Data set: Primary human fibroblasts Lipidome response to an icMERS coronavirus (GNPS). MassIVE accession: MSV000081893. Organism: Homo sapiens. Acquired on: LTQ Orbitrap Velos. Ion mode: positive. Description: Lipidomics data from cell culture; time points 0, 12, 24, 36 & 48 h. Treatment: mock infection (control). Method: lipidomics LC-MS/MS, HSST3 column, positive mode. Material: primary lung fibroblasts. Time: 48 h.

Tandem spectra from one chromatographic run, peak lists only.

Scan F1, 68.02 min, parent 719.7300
184.1219	9
452.7227	4
577.7052	8
578.6730	67
579.5651	4
621.5746	7
658.8630	3
659.8533	14
660.8352	11
661.8167	11
662.7860	15
663.7765	13
673.8459	5
674.8364	5
675.8346	4
683.8561	15
684.8287	4
686.8994	4
687.8422	10
700.8652	36
701.8842	100
702.8408	24

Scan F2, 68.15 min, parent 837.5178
340.0620	14
463.5597	100
464.2050	4
778.7897	19
820.3151	21

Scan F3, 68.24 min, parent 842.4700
184.0698	5
392.3364	6
495.5374	15
515.4868	3
521.5490	29
523.6042	4
543.5364	13
547.5852	6
549.5934	43
569.5441	15
571.5552	20
573.5288	6
575.6212	21
577.6860	18
597.5935	25
625.7435	5
782.7603	4
783.8339	3
807.8185	8
823.9564	17
824.9393	19
825.8490	100

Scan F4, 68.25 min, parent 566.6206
267.3289	7
300.3729	60
300.9958	4
324.3983	4
327.3877	5
536.7272	5
547.7274	8
548.7798	100
549.7326	9

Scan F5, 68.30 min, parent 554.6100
535.8858	100
536.9009	5

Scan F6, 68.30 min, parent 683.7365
132.1381	18
133.1413	3
552.6070	20
553.6099	100

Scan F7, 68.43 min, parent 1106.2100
296.3297	4
552.6066	48
553.6097	100
554.6129	51

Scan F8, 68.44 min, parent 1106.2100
552.7465	49
553.7330	100
554.6858	47

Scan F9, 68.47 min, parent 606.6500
284.3177	84
284.9197	5
300.3611	26
312.3714	7
340.3853	100
340.9995	5
356.4422	24
587.9485	4
588.7956	15
589.7878	4

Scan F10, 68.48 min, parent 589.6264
123.0739	4
137.1574	5
151.1335	13
165.1866	8
193.1544	10
267.2890	5
309.3801	7
323.3999	8
351.4092	13
365.4484	11
379.4430	10
393.4616	10
463.6894	15
487.7191	5
491.5948	11
501.7433	4
505.6513	14
519.6765	9
533.6773	8
570.9476	5
571.7299	100
572.7830	8

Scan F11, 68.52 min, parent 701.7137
323.2768	5
351.3889	7
365.4369	5
379.4128	6
393.4678	6
407.4655	5
421.5177	5
435.4967	6
449.5354	5
463.5671	5
477.5750	6
533.6829	5
561.7007	5
613.7621	8
641.7949	7
643.7311	10
645.7740	6
655.8966	5
665.8411	10
682.8772	12
683.8397	100
684.7866	7

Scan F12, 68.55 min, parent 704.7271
184.0599	13
309.3390	4
321.3354	5
364.4247	4
392.4280	3
563.6136	5
579.5439	7
631.8043	13
632.8219	9
644.8311	5
646.7833	7
662.7778	4
667.8854	3
668.8210	11
669.8455	5
671.9049	8
672.8077	12
676.9524	4
685.8468	18
686.8372	100
687.8169	24

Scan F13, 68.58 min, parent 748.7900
184.0620	61
185.0196	3
364.2997	55
385.3096	19
605.6508	4
607.0411	5
607.7288	20
650.6362	5
674.7505	3
688.7997	8
690.8381	7
692.7609	6
693.8307	8
702.8818	5
712.8701	7
713.8177	5
716.9218	4
730.8326	100
731.8038	29

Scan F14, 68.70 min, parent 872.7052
184.0275	100
573.5474	5
574.5474	8
575.6019	8
576.7100	3
599.6160	4
600.6042	9
601.6212	9
608.5260	4
687.7280	9
731.9331	5
811.8699	3
812.8981	8
813.8308	7
814.9025	5
816.9091	3
837.1057	4
837.9822	3
840.9769	3
854.0446	20
855.0420	41
855.9025	38

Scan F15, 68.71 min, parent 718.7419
184.0663	5
450.5511	3
577.6139	48
660.7692	6
662.7567	4
682.8828	3
683.8094	10
685.8607	8
686.8163	10
699.8650	11
700.8810	46
701.8263	100

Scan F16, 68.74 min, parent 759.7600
97.1010	4
109.1009	3
111.1166	3
123.1165	6
184.0728	100
185.0765	12
299.0606	3
703.6501	13
713.7514	3
741.7534	4

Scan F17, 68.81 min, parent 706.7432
184.0340	12
324.3950	5
364.4009	4
394.4385	5
436.4987	4
579.3829	3
580.4796	3
622.8158	6
632.8086	7
633.7825	8
646.7791	3
648.7875	4
653.8308	13
660.7655	3
671.0114	9
671.8273	100
672.8481	6
673.8062	7
674.8270	4
687.8529	11
688.8433	49
689.8094	35

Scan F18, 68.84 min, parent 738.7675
361.3837	5
378.3465	14
597.7273	8
606.8041	12
607.7758	40
640.8060	5
655.9226	8
673.8187	10
678.6150	12
680.8495	27
681.8331	19
682.8124	14
685.9017	6
694.7837	6
695.6598	7
702.7285	9
703.8427	17
706.8887	6
708.8481	5
719.8657	8
720.8435	100
721.8359	28

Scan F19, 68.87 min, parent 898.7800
551.6168	4
599.6436	12
600.6202	33
601.6067	32
863.9167	5
880.9630	18
881.8589	100
882.6558	5

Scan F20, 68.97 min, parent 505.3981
123.1212	5
125.1578	3
137.0828	4
151.0997	10
165.2130	4
253.2255	3
283.0860	5
351.3551	3
417.1961	3
445.4716	6
447.5174	6
449.4577	5
463.5179	4
469.5403	8
477.2843	5
487.5379	100
488.5052	9
497.2824	4

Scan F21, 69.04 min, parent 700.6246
553.7670	3
554.7529	9
555.7679	4
567.7777	11
568.7309	20
569.7345	10
572.7048	6
582.8423	9
583.8100	4
640.7878	3
641.7812	4
642.6917	7
671.9116	4
681.8515	16
682.8231	45
683.7346	100

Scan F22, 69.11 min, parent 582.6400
352.6527	3
563.9614	62
565.0898	2
582.6464	100

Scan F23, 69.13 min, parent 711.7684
132.1381	22
580.6380	100
581.6417	19

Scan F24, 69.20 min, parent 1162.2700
580.6377	49
581.6406	100
582.6443	49

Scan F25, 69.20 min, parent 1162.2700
580.8642	52
581.7752	100
582.6873	49

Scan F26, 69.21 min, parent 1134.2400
296.3298	4
297.3342	3
552.6063	52
553.6095	98
554.6128	44
580.6375	48
581.6405	100
582.6441	52

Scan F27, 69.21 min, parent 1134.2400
552.7502	46
553.7179	86
554.6744	44
580.7633	46
581.7333	100
582.7058	52

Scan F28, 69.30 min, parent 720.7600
184.0729	100
702.7480	4

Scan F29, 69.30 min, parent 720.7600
184.0579	10
283.2494	6
297.2958	7
311.3236	6
325.3463	7
339.3465	6
367.3615	5
381.4428	5
395.4177	6
409.4359	6
451.5519	6
579.6082	7
605.6738	6
647.7583	6
662.7262	6
667.7753	6
685.8367	30
687.8717	5
688.8868	5
701.9288	20
702.9921	57
703.8258	100

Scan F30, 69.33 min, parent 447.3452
85.1097	20
99.1225	16
141.1357	67
149.0543	5
289.1467	100
307.2128	31
429.4714	4
431.1810	8

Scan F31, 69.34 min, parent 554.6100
535.8492	100
536.8608	5

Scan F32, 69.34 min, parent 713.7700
132.1380	18
133.1412	6
580.6382	6
581.6409	42
582.6447	100
713.7664	10

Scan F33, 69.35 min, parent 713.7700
580.8049	16
581.7762	92
582.7361	100
583.4365	5
695.8124	6

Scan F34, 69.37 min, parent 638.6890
157.1067	7
300.3376	15
311.3463	11
316.3059	8
324.3845	5
329.3964	18
336.3305	12
354.4003	11
356.4399	12
357.3973	12
358.4395	6
380.4611	8
410.4742	8
550.7467	7
578.6435	9
580.6756	6
582.4303	13
592.8051	9
603.7751	7
619.9653	27
620.7593	100
621.6785	28

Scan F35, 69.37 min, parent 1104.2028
296.3304	7
524.5752	87
552.6063	100
580.6377	92

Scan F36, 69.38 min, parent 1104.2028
524.6927	83
552.7155	100
553.4334	6
580.7599	100

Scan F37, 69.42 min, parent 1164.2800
268.2984	4
269.3024	3
296.3304	6
297.3336	7
298.3359	3
324.3611	5
325.3650	8
326.3682	6
353.3971	4
563.6309	5
564.6329	6
565.6354	4
580.6381	16
581.6406	65
582.6443	100
583.6478	66
584.6500	16

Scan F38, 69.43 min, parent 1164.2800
580.8586	18
581.8284	68
582.7844	100
583.7370	66
584.7107	18

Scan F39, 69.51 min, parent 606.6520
577.8533	5
587.7729	9
588.8006	100
589.8933	4

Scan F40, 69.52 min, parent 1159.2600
552.6692	21
553.7739	23
554.5885	18
555.5346	5
556.5342	3
577.9225	4
578.7150	83
579.7297	98
580.7388	100
581.7310	92
582.6398	17
583.6750	4
606.7618	21
607.7682	31
838.8593	3
906.7592	3
1099.1633	6
1141.1869	8

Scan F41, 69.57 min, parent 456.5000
300.3171	26
301.3471	100
302.3421	94
330.3759	3

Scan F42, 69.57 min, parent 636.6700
300.3416	24
313.3475	8
328.3975	80
340.3835	13
341.4186	11
342.3458	6
575.9390	11
576.8671	8
578.8372	6
590.7449	7
604.8568	5
617.8747	7
618.8474	100
619.7464	22

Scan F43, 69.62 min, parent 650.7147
153.1696	4
295.3148	14
300.3618	10
310.3600	39
323.3613	17
328.4060	5
356.4117	9
370.3831	5
398.4770	13
631.7840	3
632.8155	29
633.7743	100

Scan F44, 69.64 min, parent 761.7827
184.0929	100
185.0050	22
505.3975	5
506.3135	3
685.8024	3
701.7716	6
702.7721	3
703.8425	6
705.9034	3
725.8655	7
726.9697	6
729.8657	4
743.0828	10
743.9011	53
744.8756	21

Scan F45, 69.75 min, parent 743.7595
323.3888	5
351.3791	6
365.3710	7
393.4723	6
407.4970	6
421.5021	6
449.5359	6
463.4400	5
473.5297	5
477.5352	6
491.5273	6
519.6935	5
603.8447	5
655.8735	5
683.8285	6
685.9200	9
687.8795	6
697.8972	5
707.9487	10
724.9297	6
725.8792	100
726.7424	6

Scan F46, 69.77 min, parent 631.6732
151.0440	9
193.1052	8
337.3314	8
351.3564	9
365.4154	8
379.3659	10
390.4245	13
391.3998	7
393.4543	11
407.4505	9
421.4776	11
435.5260	10
491.5313	12
505.6013	12
519.6699	15
533.6287	8
547.7362	11
561.7437	9
575.6367	8
612.7490	6
613.7238	100
614.6852	9

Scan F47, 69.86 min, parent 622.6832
267.2888	10
282.3380	16
298.3174	6
300.3492	76
310.3791	5
323.3459	14
354.4040	7
356.4102	100
357.0503	6
366.4069	3
426.4728	3
592.7130	4
604.7714	27
605.7338	9

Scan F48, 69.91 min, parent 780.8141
184.0597	7
389.3901	14
392.3133	33
393.3474	7
420.4089	11
597.6345	6
639.6250	24
656.7766	8
715.8754	10
717.9320	7
720.8951	12
721.7131	31
722.7280	18
723.8380	9
724.8245	13
727.8990	10
745.0458	9
745.8582	34
748.8910	7
762.1057	21
762.8958	100
763.8209	46

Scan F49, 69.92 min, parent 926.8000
467.4658	5
576.6571	6
577.6548	11
578.6594	18
579.6442	26
580.6389	5
599.6096	6
604.6868	5
605.6423	5
625.6866	6
626.6639	18
627.6626	18
645.6229	6
652.6715	10
653.6688	13
654.7196	5
655.6952	7
671.5856	5
891.9070	7
908.2111	7
909.0956	34
909.9446	100

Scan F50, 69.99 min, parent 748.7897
130.0859	4
184.0729	100
185.0761	3
730.7802	3

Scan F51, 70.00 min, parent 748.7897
184.0563	16
364.3158	15
385.3101	7
424.4801	7
436.4770	3
607.7117	5
674.8466	7
688.8672	3
690.8065	3
695.9088	11
713.0321	7
713.8893	100
714.8394	4
716.9034	4
730.0242	6
730.8922	40
731.8829	30

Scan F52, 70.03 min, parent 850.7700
522.5625	4
523.6495	4
549.6371	31
550.6108	100
551.5966	97
552.5540	5
553.6016	3
575.6274	12
576.6428	45
577.6507	66
578.6337	61
579.5819	73
580.3601	4
603.6169	4
604.6398	16
605.6371	25
833.2140	9
833.8977	40

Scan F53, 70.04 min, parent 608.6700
589.8904	17
590.8966	5
608.6646	100

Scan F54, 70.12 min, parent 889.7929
533.5605	13
551.7109	18
565.6436	11
566.6699	12
577.5862	12
589.7074	14
590.7089	19
591.6698	10
602.6503	13
603.7130	16
604.6920	11
615.6112	10
616.7023	12
617.6774	10
829.8676	20
830.8914	13
833.8817	11
854.9459	26
858.0405	10
871.0874	32
872.0378	87
872.9120	100

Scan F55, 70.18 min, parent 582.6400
563.8903	100
564.9266	4

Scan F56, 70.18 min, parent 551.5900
282.3147	31
296.3303	11
532.5815	7
551.5861	100

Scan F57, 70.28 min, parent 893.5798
340.0253	10
501.6124	68
519.5985	100
580.8532	6
636.7072	3
837.9481	5
875.0917	13
876.0155	25
876.7742	9

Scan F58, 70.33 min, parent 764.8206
183.9937	4
579.6912	5
623.6077	20
688.9590	5
689.9780	6
692.7163	3
704.6674	5
709.8579	4
711.8640	11
720.7861	3
729.0638	5
729.9214	42
730.7953	4
746.9216	84
747.9039	100
748.6482	5

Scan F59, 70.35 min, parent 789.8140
183.9989	44
185.0291	7
603.6245	3
604.6494	12
649.7289	4
728.9354	3
729.8995	4
731.8135	4
733.7642	5
747.7413	5
753.9158	6
754.9478	4
757.9973	6
770.9662	18
771.9186	100
772.8578	24

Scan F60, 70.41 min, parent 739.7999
132.1381	32
296.3306	15
297.3340	4
352.3931	13
353.3966	5
590.6594	8
591.6625	6
608.6693	100
609.6731	84

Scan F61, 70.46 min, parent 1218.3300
608.6683	41
609.6719	100
610.6755	73
611.6789	13

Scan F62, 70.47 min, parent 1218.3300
608.9789	54
609.8585	100
610.7782	50

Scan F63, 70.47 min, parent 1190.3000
296.3306	3
580.6375	50
581.6404	99
582.6443	47
608.6679	45
609.6721	100
610.6755	52
